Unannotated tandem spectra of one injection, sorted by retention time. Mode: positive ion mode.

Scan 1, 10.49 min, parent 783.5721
"Peak m/z","INTENSITY"
"76.044","83"
"127.149","51"
"197.125","67"
"227.233","73"
"233.179","51"
"258.986","65"
"311.289","96"
"426.963","51"
"437.281","55"
"481.801","51"
"540.259","51"
"553.370","53"
"719.610","55"
"728.505","65"
"739.266","57"
"752.971","55"
"753.500","100"
"758.513","53"
"764.025","53"
"764.764","71"
"768.174","57"
"780.026","108"
"781.000","53"
"781.052","65"
"781.578","102"
"781.770","57"
"782.020","79"
"783.565","1000"

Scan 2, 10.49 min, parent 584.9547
"Peak m/z","INTENSITY"
"85.098","571"
"97.065","914"
"136.048","771"
"140.974","857"
"179.104","543"
"183.210","714"
"188.970","571"
"209.075","971"
"237.113","1000"
"252.123","600"
"283.041","714"
"299.294","628"
"311.090","657"
"314.291","600"
"321.134","857"
"339.146","571"
"344.126","829"
"359.359","571"
"415.149","686"
"465.237","628"
"485.292","600"
"519.239","943"
"538.889","600"
"546.353","714"
"578.874","771"
"582.055","628"
"582.444","686"
"583.286","628"

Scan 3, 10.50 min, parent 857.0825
"Peak m/z","INTENSITY"
"108.085","36"
"184.974","34"
"311.298","93"
"321.069","36"
"363.243","39"
"430.271","36"
"453.128","36"
"495.328","54"
"551.490","36"
"645.924","36"
"658.005","43"
"709.391","47"
"775.507","43"
"776.523","36"
"783.510","36"
"796.721","35"
"804.237","43"
"827.559","36"
"830.577","35"
"853.593","62"
"853.663","62"
"854.072","80"
"854.115","89"
"854.632","56"
"854.793","54"
"854.965","45"
"855.096","74"
"857.080","1000"

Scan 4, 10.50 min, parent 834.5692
"Peak m/z","INTENSITY"
"117.095","83"
"147.041","80"
"173.074","126"
"175.131","75"
"185.000","88"
"186.119","78"
"230.949","70"
"283.263","72"
"306.205","78"
"313.196","78"
"371.235","104"
"496.853","72"
"642.419","72"
"721.382","75"
"738.982","99"
"768.891","80"
"773.186","75"
"778.508","94"
"790.017","70"
"791.016","72"
"810.544","75"
"830.569","144"
"831.071","281"
"831.571","131"
"831.877","86"
"832.084","78"
"832.548","126"
"834.574","1000"

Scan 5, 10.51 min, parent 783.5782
"Peak m/z","INTENSITY"
"109.024","650"
"147.116","975"
"173.059","625"
"184.885","650"
"206.137","900"
"225.044","600"
"233.170","675"
"243.056","625"
"270.703","600"
"279.154","600"
"313.190","725"
"525.854","625"
"526.856","675"
"612.413","875"
"625.884","650"
"661.457","875"
"691.466","700"
"735.828","925"
"738.507","675"
"739.517","700"
"753.522","725"
"754.006","725"
"780.031","825"
"780.558","850"
"780.874","850"
"781.488","1000"
"781.918","625"
"782.026","800"
